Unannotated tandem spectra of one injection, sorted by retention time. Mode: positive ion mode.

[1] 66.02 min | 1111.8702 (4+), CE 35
1) 591.999:35
2) 604.039:33
3) 639.124:31
4) 648.524:37
5) 691.455:32
6) 696.540:36
7) 704.927:269
8) 753.271:44
9) 853.814:56
10) 1012.704:264
11) 1354.086:55
12) 1363.892:68
13) 1409.102:125
14) 1413.162:37
15) 1518.523:999
16) 1519.347:76
17) 1575.329:51

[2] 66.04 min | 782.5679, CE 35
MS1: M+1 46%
1) 304.031:87
2) 401.149:110
3) 415.405:168
4) 443.278:70
5) 448.429:157
6) 502.433:999
7) 520.534:168
8) 525.261:83
9) 599.654:96
10) 620.258:105
11) 633.470:182
12) 647.917:85
13) 718.202:76
14) 722.418:156
15) 736.028:69
16) 740.447:157
17) 755.411:74
18) 764.245:182

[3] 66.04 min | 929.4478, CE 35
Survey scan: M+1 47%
1) 644.294:84
2) 678.446:162
3) 749.359:93
4) 767.404:999
5) 791.355:33
6) 875.453:39
7) 893.462:56

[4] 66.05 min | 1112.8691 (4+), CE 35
1) 591.922:51
2) 648.152:145
3) 691.163:49
4) 696.219:83
5) 704.874:299
6) 705.595:146
7) 738.279:59
8) 859.835:89
9) 1012.478:53
10) 1013.371:216
11) 1364.506:239
12) 1365.473:59
13) 1408.686:111
14) 1409.861:59
15) 1486.848:66
16) 1519.233:999
17) 1519.947:839
18) 1575.972:60

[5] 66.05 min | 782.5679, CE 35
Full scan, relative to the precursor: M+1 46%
1) 271.242:359
2) 404.278:403
3) 483.124:376
4) 504.564:326
5) 519.409:575
6) 529.291:350
7) 604.443:859
8) 615.305:399
9) 637.079:305
10) 652.030:292
11) 655.247:395
12) 657.015:269
13) 659.402:325
14) 693.735:309
15) 703.683:256
16) 749.581:534
17) 752.453:291
18) 766.464:999

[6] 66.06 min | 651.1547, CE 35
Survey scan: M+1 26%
1) 271.044:801
2) 272.128:812
3) 433.006:38
4) 434.115:99
5) 519.031:270
6) 520.085:999
7) 566.061:101
8) 593.307:34
9) 633.568:68

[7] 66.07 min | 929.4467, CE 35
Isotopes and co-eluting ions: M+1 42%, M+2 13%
1) 644.419:61
2) 678.311:155
3) 749.364:97
4) 766.726:73
5) 767.348:999
6) 875.423:38
7) 893.330:39

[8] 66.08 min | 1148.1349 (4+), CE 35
1) 686.652:82
2) 770.470:180
3) 827.063:158
4) 876.583:338
5) 912.249:142
6) 926.082:256
7) 961.911:715
8) 1334.271:278
9) 1335.206:999
10) 1370.059:311
11) 1370.987:225
12) 1419.523:286
13) 1420.189:172
14) 1420.833:108
15) 1469.083:154
16) 1469.813:106
17) 1470.587:96
18) 1526.845:152

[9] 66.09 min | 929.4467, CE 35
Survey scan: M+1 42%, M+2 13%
1) 645.524:51
2) 678.560:39
3) 679.400:130
4) 750.497:102
5) 767.294:169
6) 768.433:999
7) 792.556:38
8) 876.430:66
9) 894.443:33

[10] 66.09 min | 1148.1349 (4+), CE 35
1) 770.580:126
2) 827.134:186
3) 857.349:54
4) 869.444:54
5) 876.573:339
6) 926.172:197
7) 938.111:55
8) 961.686:494
9) 1334.625:999
10) 1335.417:177
11) 1358.122:76
12) 1369.832:175
13) 1370.620:260
14) 1419.576:395
15) 1420.297:115
16) 1469.044:309
17) 1469.814:122
18) 1525.581:119

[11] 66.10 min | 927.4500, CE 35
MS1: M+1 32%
1) 644.296:66
2) 676.342:190
3) 747.309:103
4) 765.318:999
5) 873.446:39
6) 891.544:56

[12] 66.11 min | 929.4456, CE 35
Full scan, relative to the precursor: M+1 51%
1) 644.288:65
2) 678.310:160
3) 749.379:91
4) 767.289:999
5) 875.520:50
6) 893.460:43

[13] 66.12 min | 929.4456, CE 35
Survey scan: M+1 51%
1) 644.480:33
2) 645.442:74
3) 678.416:73
4) 679.351:188
5) 750.535:111
6) 766.646:33
7) 767.768:584
8) 768.450:999
9) 792.469:61
10) 810.338:32
11) 876.485:73
12) 894.445:71
13) 912.497:32

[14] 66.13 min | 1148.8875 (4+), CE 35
1) 770.286:145
2) 813.217:85
3) 819.763:110
4) 826.844:285
5) 876.653:352
6) 925.989:512
7) 953.602:75
8) 961.687:968
9) 962.437:149
10) 1334.495:628
11) 1335.305:999
12) 1370.326:499
13) 1371.218:133
14) 1419.585:118
15) 1420.322:577
16) 1469.546:285
17) 1470.282:102
18) 1526.676:72

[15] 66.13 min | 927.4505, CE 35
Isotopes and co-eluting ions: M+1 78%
1) 644.467:69
2) 676.526:120
3) 747.262:90
4) 765.293:999
5) 873.453:46
6) 891.500:33
7) 909.294:31

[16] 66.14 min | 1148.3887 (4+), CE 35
1) 686.498:107
2) 819.987:109
3) 827.140:163
4) 876.441:260
5) 904.880:152
6) 926.028:487
7) 961.494:665
8) 962.209:122
9) 985.241:69
10) 1334.490:999
11) 1370.019:402
12) 1419.444:407
13) 1420.428:153
14) 1469.000:135
15) 1469.614:74
16) 1525.352:64
17) 1526.012:79
18) 1609.714:91

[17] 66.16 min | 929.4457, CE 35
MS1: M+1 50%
1) 644.650:39
2) 645.540:62
3) 678.508:56
4) 679.479:162
5) 750.264:102
6) 767.351:201
7) 768.338:999
8) 876.381:59
9) 894.401:42

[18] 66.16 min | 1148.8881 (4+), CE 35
1) 770.644:105
2) 827.048:250
3) 863.029:62
4) 876.288:111
5) 877.043:169
6) 905.142:67
7) 926.012:222
8) 926.630:95
9) 961.590:607
10) 1334.243:278
11) 1335.350:999
12) 1370.146:233
13) 1371.011:217
14) 1419.603:201
15) 1420.330:376
16) 1468.948:114
17) 1469.986:276
18) 1525.969:105

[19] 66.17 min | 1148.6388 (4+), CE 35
1) 770.199:173
2) 826.838:339
3) 827.537:204
4) 876.444:471
5) 925.922:690
6) 926.614:168
7) 961.396:790
8) 962.095:261
9) 1334.284:905
10) 1334.987:999
11) 1369.946:932
12) 1370.830:391
13) 1419.321:340
14) 1420.130:540
15) 1469.065:214
16) 1469.812:211
17) 1526.049:161
18) 1673.650:188

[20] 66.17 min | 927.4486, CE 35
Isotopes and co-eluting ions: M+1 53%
1) 644.515:64
2) 676.311:142
3) 730.520:33
4) 747.302:100
5) 765.294:999
6) 873.545:49
7) 891.424:38

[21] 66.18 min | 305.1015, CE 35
1) 203.078:999

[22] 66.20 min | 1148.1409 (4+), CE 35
1) 686.445:108
2) 770.477:144
3) 827.017:188
4) 876.459:383
5) 912.058:144
6) 926.217:570
7) 961.769:999
8) 963.136:107
9) 1334.161:534
10) 1334.778:918
11) 1335.447:507
12) 1370.025:832
13) 1370.945:150
14) 1419.531:492
15) 1420.305:175
16) 1469.377:321
17) 1525.309:184
18) 1609.712:150

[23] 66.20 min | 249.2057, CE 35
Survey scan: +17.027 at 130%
1) 100.898:46
2) 115.021:236
3) 116.871:140
4) 172.946:999
5) 174.890:113
6) 231.022:149

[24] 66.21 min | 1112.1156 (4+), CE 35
1) 639.581:59
2) 648.449:211
3) 696.088:58
4) 704.817:281
5) 705.539:128
6) 859.687:54
7) 1013.042:136
8) 1013.671:36
9) 1051.006:48
10) 1296.875:36
11) 1364.782:91
12) 1408.717:44
13) 1409.937:54
14) 1518.512:589
15) 1519.533:999
16) 1575.991:41

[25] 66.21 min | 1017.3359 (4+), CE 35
1) 308.044:264
2) 437.174:96
3) 450.296:100
4) 653.517:139
5) 689.323:91
6) 690.368:95
7) 701.393:88
8) 708.404:209
9) 726.306:146
10) 765.577:125
11) 769.313:194
12) 780.549:123
13) 837.354:367
14) 855.398:999
15) 888.460:102
16) 981.587:183
17) 999.179:210
18) 1389.476:177

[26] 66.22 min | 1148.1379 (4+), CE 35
1) 714.385:154
2) 812.890:81
3) 826.982:104
4) 856.426:69
5) 876.448:173
6) 926.139:299
7) 952.884:80
8) 961.427:594
9) 962.115:110
10) 985.264:104
11) 1334.443:999
12) 1335.320:87
13) 1358.367:76
14) 1370.100:330
15) 1419.472:255
16) 1469.417:300
17) 1609.873:135
18) 1673.455:93

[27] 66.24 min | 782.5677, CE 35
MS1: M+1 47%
1) 303.784:283
2) 367.065:170
3) 398.335:150
4) 403.280:915
5) 438.871:138
6) 453.011:125
7) 475.226:179
8) 486.971:183
9) 502.393:288
10) 503.430:407
11) 519.208:242
12) 520.550:269
13) 521.279:277
14) 621.436:162
15) 633.485:123
16) 651.097:532
17) 696.297:198
18) 765.219:999

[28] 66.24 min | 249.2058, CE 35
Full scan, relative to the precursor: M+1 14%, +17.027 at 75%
1) 101.031:71
2) 114.917:341
3) 116.921:163
4) 172.981:999
5) 174.980:84
6) 193.116:35
7) 203.094:34
8) 230.963:176

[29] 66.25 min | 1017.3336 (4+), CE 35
1) 308.061:321
2) 461.239:66
3) 464.624:66
4) 470.301:71
5) 529.742:142
6) 690.343:108
7) 725.145:204
8) 761.505:70
9) 784.476:84
10) 836.452:442
11) 854.246:999
12) 855.515:607
13) 887.273:587
14) 942.385:178
15) 962.622:72
16) 998.374:340
17) 999.510:168
18) 1608.132:64

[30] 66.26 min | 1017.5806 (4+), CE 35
1) 308.126:358
2) 309.103:89
3) 461.461:108
4) 641.599:83
5) 690.365:117
6) 725.580:84
7) 837.219:190
8) 854.757:142
9) 855.450:999
10) 888.389:277
11) 931.334:103
12) 932.760:98
13) 957.775:117
14) 970.644:130
15) 981.511:101
16) 999.403:406
17) 1159.645:177
18) 1266.498:102

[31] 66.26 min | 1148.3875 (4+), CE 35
1) 770.493:329
2) 827.231:164
3) 856.287:76
4) 869.594:109
5) 876.470:219
6) 877.097:147
7) 925.945:158
8) 961.375:681
9) 1121.588:71
10) 1334.483:999
11) 1335.262:88
12) 1369.987:400
13) 1419.449:301
14) 1423.011:67
15) 1468.951:194
16) 1525.605:132
17) 1600.711:67
18) 1609.367:65

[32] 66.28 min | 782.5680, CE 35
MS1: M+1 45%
1) 271.177:630
2) 403.184:307
3) 502.044:237
4) 502.953:630
5) 503.697:149
6) 518.993:457
7) 520.566:604
8) 526.972:268
9) 600.779:281
10) 613.039:234
11) 649.660:177
12) 651.055:614
13) 693.445:147
14) 702.254:395
15) 739.426:236
16) 751.171:166
17) 764.937:999
18) 765.777:191

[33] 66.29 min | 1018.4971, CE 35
1) 307.232:42
2) 310.020:377
3) 461.376:182
4) 472.173:45
5) 529.456:69
6) 691.324:140
7) 709.330:158
8) 727.350:280
9) 781.372:53
10) 820.450:64
11) 838.254:285
12) 856.274:999
13) 880.110:45
14) 889.380:159
15) 908.790:51
16) 943.239:120
17) 982.369:47
18) 1000.241:296

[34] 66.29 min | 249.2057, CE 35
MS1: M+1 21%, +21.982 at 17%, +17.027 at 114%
1) 100.881:47
2) 115.065:283
3) 116.929:164
4) 172.936:999
5) 175.014:77
6) 231.145:169

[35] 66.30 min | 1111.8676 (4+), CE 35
1) 648.263:124
2) 648.958:114
3) 696.953:53
4) 705.105:514
5) 705.964:41
6) 1013.351:191
7) 1014.005:32
8) 1050.846:56
9) 1365.042:99
10) 1408.830:103
11) 1518.630:247
12) 1519.579:999
13) 1520.465:193
14) 1550.733:42
15) 1552.054:32
16) 1575.827:53

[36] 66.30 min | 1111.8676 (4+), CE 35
1) 639.502:92
2) 648.320:71
3) 649.008:81
4) 704.917:475
5) 705.573:87
6) 737.166:48
7) 1012.536:122
8) 1013.342:120
9) 1026.619:41
10) 1050.653:61
11) 1052.088:41
12) 1364.042:74
13) 1374.169:42
14) 1408.923:96
15) 1518.595:999
16) 1519.469:421
17) 1574.682:42
18) 1575.436:42

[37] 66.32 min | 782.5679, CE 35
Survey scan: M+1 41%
1) 271.093:331
2) 311.189:218
3) 402.880:404
4) 503.299:721
5) 519.222:428
6) 521.286:285
7) 601.240:160
8) 603.269:186
9) 607.674:213
10) 633.142:235
11) 650.810:571
12) 651.434:237
13) 669.469:155
14) 701.755:153
15) 702.549:207
16) 751.443:289
17) 752.723:175
18) 765.174:999

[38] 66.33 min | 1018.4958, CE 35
1) 310.113:405
2) 461.310:69
3) 529.347:108
4) 691.186:106
5) 709.394:162
6) 727.266:194
7) 819.573:34
8) 820.459:153
9) 838.354:341
10) 853.473:71
11) 855.826:250
12) 856.495:999
13) 871.141:71
14) 889.416:308
15) 943.230:59
16) 982.397:115
17) 1000.369:430

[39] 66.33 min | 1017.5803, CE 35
1) 308.242:434
2) 309.075:232
3) 341.097:102
4) 653.609:104
5) 690.478:206
6) 707.584:95
7) 708.384:136
8) 726.166:179
9) 726.814:91
10) 819.389:166
11) 836.492:102
12) 837.481:267
13) 854.308:168
14) 855.373:999
15) 888.386:188
16) 942.458:124
17) 981.382:192
18) 999.284:570

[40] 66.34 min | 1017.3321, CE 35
1) 308.184:518
2) 358.137:105
3) 689.364:49
4) 707.308:138
5) 725.425:163
6) 815.390:52
7) 819.489:50
8) 836.236:326
9) 837.328:65
10) 851.399:55
11) 854.338:999
12) 855.374:251
13) 869.362:314
14) 887.349:178
15) 888.440:69
16) 941.459:69
17) 998.247:265
18) 999.626:96

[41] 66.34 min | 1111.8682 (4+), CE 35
1) 592.155:34
2) 648.285:122
3) 691.134:32
4) 695.994:47
5) 704.906:238
6) 705.562:82
7) 859.730:74
8) 1013.270:162
9) 1363.792:38
10) 1364.821:66
11) 1408.719:71
12) 1409.674:31
13) 1518.574:295
14) 1519.579:999
15) 1520.922:31
16) 1575.889:57

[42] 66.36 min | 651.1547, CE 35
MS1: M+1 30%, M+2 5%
1) 271.028:999
2) 433.094:52
3) 475.079:33
4) 519.086:589
5) 565.147:48

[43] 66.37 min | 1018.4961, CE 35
1) 310.098:545
2) 343.275:56
3) 461.391:105
4) 511.505:100
5) 529.466:108
6) 691.342:97
7) 709.310:219
8) 727.139:331
9) 820.364:98
10) 838.261:490
11) 853.475:65
12) 855.651:142
13) 856.358:999
14) 889.330:246
15) 942.874:68
16) 943.541:95
17) 982.499:104
18) 1000.319:583

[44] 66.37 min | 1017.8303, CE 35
1) 308.207:382
2) 309.130:85
3) 530.462:109
4) 671.770:78
5) 690.635:161
6) 707.857:221
7) 718.092:66
8) 726.299:169
9) 806.640:60
10) 820.039:102
11) 826.384:66
12) 837.364:415
13) 854.171:195
14) 855.396:999
15) 870.420:82
16) 888.233:272
17) 999.522:450
18) 1001.808:110

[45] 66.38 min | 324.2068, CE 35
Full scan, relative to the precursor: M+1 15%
1) 212.143:33
2) 268.158:999

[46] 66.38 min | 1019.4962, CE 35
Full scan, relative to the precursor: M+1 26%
1) 308.274:68
2) 310.045:472
3) 311.059:177
4) 462.273:88
5) 692.533:69
6) 710.365:269
7) 821.407:86
8) 838.553:66
9) 839.343:417
10) 856.522:186
11) 857.286:999
12) 872.240:93
13) 890.386:229
14) 944.129:53
15) 965.430:81
16) 983.479:63
17) 1000.790:137
18) 1001.509:383

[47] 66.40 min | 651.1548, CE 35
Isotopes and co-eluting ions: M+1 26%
1) 271.099:999
2) 433.136:43
3) 475.092:44
4) 519.138:676
5) 565.132:56

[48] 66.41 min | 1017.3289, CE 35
1) 308.003:500
2) 461.434:77
3) 475.513:52
4) 511.437:60
5) 689.560:100
6) 725.250:250
7) 726.148:63
8) 768.467:51
9) 836.331:320
10) 837.359:57
11) 854.264:999
12) 855.305:362
13) 869.280:114
14) 887.376:177
15) 941.479:67
16) 980.640:143
17) 998.393:433
18) 999.378:142

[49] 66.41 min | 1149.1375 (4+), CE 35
1) 770.785:128
2) 827.037:150
3) 876.496:287
4) 877.104:195
5) 926.095:262
6) 961.351:292
7) 961.978:435
8) 962.784:100
9) 1334.679:467
10) 1335.607:999
11) 1370.572:301
12) 1371.290:167
13) 1420.067:340
14) 1420.879:252
15) 1469.675:212
16) 1470.492:82
17) 1525.418:81
18) 1526.221:103

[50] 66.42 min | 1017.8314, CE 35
1) 308.051:263
2) 309.181:184
3) 511.454:80
4) 690.301:82
5) 708.259:119
6) 725.172:74
7) 819.428:108
8) 837.330:290
9) 851.052:75
10) 854.073:153
11) 855.314:999
12) 870.383:85
13) 879.229:82
14) 888.359:146
15) 914.061:81
16) 942.514:87
17) 970.598:113
18) 999.174:383

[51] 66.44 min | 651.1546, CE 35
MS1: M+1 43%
1) 271.115:999
2) 433.177:51
3) 475.162:34
4) 519.111:577
5) 565.144:46

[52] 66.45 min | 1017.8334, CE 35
1) 308.179:276
2) 309.183:108
3) 530.444:82
4) 618.568:72
5) 708.137:67
6) 708.802:72
7) 726.362:127
8) 767.149:103
9) 837.301:464
10) 851.342:95
11) 855.191:999
12) 878.626:65
13) 879.688:71
14) 888.265:111
15) 915.061:69
16) 942.303:149
17) 970.701:137
18) 999.278:296

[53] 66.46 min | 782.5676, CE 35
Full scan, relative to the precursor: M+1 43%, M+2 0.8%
1) 371.138:242
2) 476.525:274
3) 503.406:306
4) 513.065:562
5) 519.339:492
6) 520.261:668
7) 521.094:243
8) 522.766:487
9) 535.132:335
10) 575.305:278
11) 616.109:302
12) 622.411:322
13) 630.509:590
14) 652.296:999
15) 658.325:746
16) 702.965:450
17) 748.177:510
18) 766.871:797

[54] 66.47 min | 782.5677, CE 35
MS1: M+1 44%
1) 367.770:162
2) 402.496:208
3) 409.494:132
4) 442.765:113
5) 502.482:999
6) 520.391:247
7) 599.270:195
8) 650.125:146
9) 692.284:138
10) 700.841:162
11) 701.519:102
12) 708.557:84
13) 723.036:274
14) 735.336:108
15) 738.729:124
16) 744.047:138
17) 750.353:107
18) 764.481:293

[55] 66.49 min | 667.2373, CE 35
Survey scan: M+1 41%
1) 255.302:351
2) 287.013:229
3) 318.179:190
4) 323.042:213
5) 425.308:264
6) 449.023:145
7) 453.121:267
8) 455.218:512
9) 461.539:123
10) 504.605:393
11) 505.215:999
12) 509.951:136
13) 535.291:314
14) 563.525:207
15) 584.089:269
16) 621.160:142
17) 649.144:543
18) 657.409:345

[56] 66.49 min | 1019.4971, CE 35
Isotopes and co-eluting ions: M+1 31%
1) 310.111:555
2) 311.115:122
3) 402.462:61
4) 530.720:89
5) 692.426:130
6) 710.437:155
7) 727.250:177
8) 728.187:128
9) 820.960:94
10) 838.559:182
11) 839.426:402
12) 856.723:715
13) 857.361:999
14) 890.420:260
15) 914.725:57
16) 944.352:119
17) 983.605:188
18) 1001.242:557

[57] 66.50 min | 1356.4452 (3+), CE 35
1) 570.400:70
2) 1183.340:101
3) 1198.288:643
4) 1218.846:89
5) 1231.997:152
6) 1247.464:389
7) 1297.230:53
8) 1303.995:134
9) 1404.406:89
10) 1460.309:58
11) 1460.922:58
12) 1534.101:76
13) 1591.234:80
14) 1648.515:159
15) 1788.771:50
16) 1796.140:53
17) 1797.014:999
18) 1847.454:116

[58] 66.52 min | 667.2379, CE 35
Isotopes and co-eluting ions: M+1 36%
1) 235.151:86
2) 257.305:108
3) 287.121:265
4) 291.361:83
5) 426.413:147
6) 440.946:89
7) 453.248:200
8) 455.234:121
9) 470.197:91
10) 505.037:999
11) 534.963:221
12) 540.904:78
13) 599.796:99
14) 630.931:120
15) 644.824:128
16) 648.660:219
17) 649.363:153
18) 657.966:113

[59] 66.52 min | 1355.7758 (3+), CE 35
1) 570.429:126
2) 1183.340:120
3) 1198.320:708
4) 1218.898:98
5) 1231.950:242
6) 1247.157:240
7) 1247.773:255
8) 1248.608:69
9) 1303.932:94
10) 1404.047:129
11) 1460.037:60
12) 1460.808:109
13) 1534.143:72
14) 1648.484:197
15) 1704.733:79
16) 1788.028:79
17) 1797.006:999
18) 1847.216:64

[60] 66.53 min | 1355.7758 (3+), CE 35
1) 570.427:65
2) 1183.456:91
3) 1198.388:791
4) 1218.867:117
5) 1232.121:158
6) 1247.228:165
7) 1247.958:238
8) 1303.610:118
9) 1304.412:85
10) 1403.685:54
11) 1404.520:100
12) 1460.698:88
13) 1461.346:50
14) 1534.026:49
15) 1648.447:223
16) 1796.361:215
17) 1797.289:999
18) 1847.612:66

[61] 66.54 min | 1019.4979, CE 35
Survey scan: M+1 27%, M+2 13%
1) 310.164:598
2) 311.189:94
3) 461.410:159
4) 462.370:105
5) 530.438:90
6) 709.629:153
7) 710.520:179
8) 728.319:135
9) 781.938:103
10) 821.457:155
11) 838.602:127
12) 839.479:400
13) 856.509:334
14) 857.356:999
15) 890.210:178
16) 983.456:103
17) 1000.772:130
18) 1001.488:460

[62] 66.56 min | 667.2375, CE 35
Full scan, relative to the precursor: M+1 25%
1) 194.983:244
2) 254.285:152
3) 271.224:179
4) 286.922:680
5) 289.289:148
6) 378.936:146
7) 425.339:442
8) 428.752:129
9) 453.288:819
10) 455.222:635
11) 487.205:204
12) 504.966:834
13) 512.145:208
14) 535.251:833
15) 571.283:249
16) 622.942:274
17) 638.580:193
18) 649.513:999

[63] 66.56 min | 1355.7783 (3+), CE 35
1) 570.478:112
2) 1183.088:75
3) 1183.798:91
4) 1198.292:921
5) 1218.927:83
6) 1231.946:340
7) 1247.447:504
8) 1303.494:107
9) 1404.051:177
10) 1460.550:238
11) 1534.204:133
12) 1590.925:88
13) 1647.867:124
14) 1648.491:186
15) 1788.278:107
16) 1796.457:601
17) 1797.127:999
18) 1847.322:160

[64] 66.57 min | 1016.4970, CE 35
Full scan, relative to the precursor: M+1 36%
1) 308.103:596
2) 351.393:41
3) 461.446:103
4) 470.251:77
5) 529.337:104
6) 706.934:72
7) 707.625:83
8) 725.323:286
9) 818.602:139
10) 825.521:70
11) 835.928:58
12) 836.543:380
13) 851.277:46
14) 854.317:999
15) 887.291:263
16) 941.535:45
17) 980.434:70
18) 998.333:375

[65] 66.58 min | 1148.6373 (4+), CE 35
1) 713.773:81
2) 770.468:202
3) 826.785:156
4) 876.378:418
5) 925.841:281
6) 926.459:118
7) 961.133:76
8) 961.856:786
9) 1334.573:999
10) 1335.452:180
11) 1369.676:249
12) 1370.611:400
13) 1419.203:97
14) 1420.021:393
15) 1469.103:227
16) 1525.588:131
17) 1526.279:82
18) 1609.209:104

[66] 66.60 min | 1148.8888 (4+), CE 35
1) 770.531:203
2) 826.851:382
3) 876.351:520
4) 877.195:241
5) 905.570:122
6) 925.879:397
7) 926.528:410
8) 961.654:999
9) 1334.617:930
10) 1335.376:998
11) 1370.133:490
12) 1371.088:379
13) 1419.644:430
14) 1420.471:554
15) 1469.075:186
16) 1469.822:237
17) 1525.875:202
18) 1526.861:122

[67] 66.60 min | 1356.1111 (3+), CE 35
1) 570.399:113
2) 1183.352:158
3) 1191.906:105
4) 1198.192:872
5) 1218.842:169
6) 1231.755:221
7) 1247.442:735
8) 1297.260:174
9) 1303.538:167
10) 1338.054:115
11) 1403.810:145
12) 1460.895:96
13) 1533.941:107
14) 1648.082:223
15) 1787.662:96
16) 1796.484:999
17) 1797.154:555
18) 1847.004:87

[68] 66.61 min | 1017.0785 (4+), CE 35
1) 308.251:158
2) 690.435:130
3) 708.471:122
4) 726.192:189
5) 769.154:155
6) 778.486:138
7) 837.000:257
8) 854.306:196
9) 855.303:999
10) 888.132:352
11) 942.345:145
12) 970.905:412
13) 981.356:152
14) 999.369:386
15) 1064.214:163
16) 1120.697:202
17) 1155.710:170
18) 1269.612:122

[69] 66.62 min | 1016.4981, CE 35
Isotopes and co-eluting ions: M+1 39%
1) 308.148:439
2) 461.372:101
3) 479.670:40
4) 529.429:44
5) 663.502:102
6) 725.200:144
7) 779.349:57
8) 801.374:40
9) 818.418:86
10) 836.423:250
11) 850.745:52
12) 851.663:50
13) 854.261:999
14) 887.595:247
15) 941.274:44
16) 980.408:80
17) 998.450:289
18) 999.920:50

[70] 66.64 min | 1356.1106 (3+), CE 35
1) 570.359:61
2) 1154.721:92
3) 1183.377:97
4) 1198.162:742
5) 1218.811:125
6) 1231.849:158
7) 1247.375:425
8) 1303.505:109
9) 1304.263:88
10) 1404.012:83
11) 1460.467:110
12) 1533.825:68
13) 1591.039:58
14) 1648.087:239
15) 1788.051:96
16) 1796.140:101
17) 1796.824:999
18) 1846.918:86

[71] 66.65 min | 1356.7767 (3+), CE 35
1) 570.452:79
2) 1183.320:130
3) 1192.660:88
4) 1198.433:739
5) 1218.921:121
6) 1232.066:300
7) 1247.704:661
8) 1303.656:95
9) 1304.529:74
10) 1338.864:60
11) 1404.101:159
12) 1460.651:114
13) 1534.242:86
14) 1591.368:71
15) 1648.685:211
16) 1796.890:999
17) 1797.824:457
18) 1847.360:89

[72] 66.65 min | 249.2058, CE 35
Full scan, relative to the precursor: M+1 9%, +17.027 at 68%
1) 100.971:36
2) 114.915:244
3) 116.964:122
4) 134.937:32
5) 172.964:999
6) 175.139:76
7) 231.041:173

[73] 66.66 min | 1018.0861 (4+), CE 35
1) 308.021:225
2) 519.109:112
3) 766.284:123
4) 837.450:239
5) 854.371:205
6) 855.338:999
7) 856.216:210
8) 870.447:111
9) 878.612:169
10) 942.443:119
11) 970.687:167
12) 999.244:680
13) 1002.479:117
14) 1063.763:236
15) 1120.465:175
16) 1156.223:281
17) 1212.124:158
18) 1247.876:123

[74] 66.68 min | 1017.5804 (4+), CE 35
1) 298.344:89
2) 308.057:361
3) 689.467:87
4) 690.206:104
5) 726.263:349
6) 768.426:80
7) 780.384:93
8) 819.330:194
9) 837.470:327
10) 854.429:224
11) 855.343:999
12) 869.227:104
13) 888.475:168
14) 999.154:307
15) 1000.991:183
16) 1152.049:77
17) 1154.041:144
18) 1239.519:98

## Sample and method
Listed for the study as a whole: Petroselinum crispum, blank sample
MS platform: LTQ-FT (Thermo Fisher Scientific)
Sample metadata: cultivar: Paramount; organism: Petroselinum crispum; treatment: greenhouse grown, 34S labeled; tissue: shoot
Dataset: LC-MS analysis of parsley
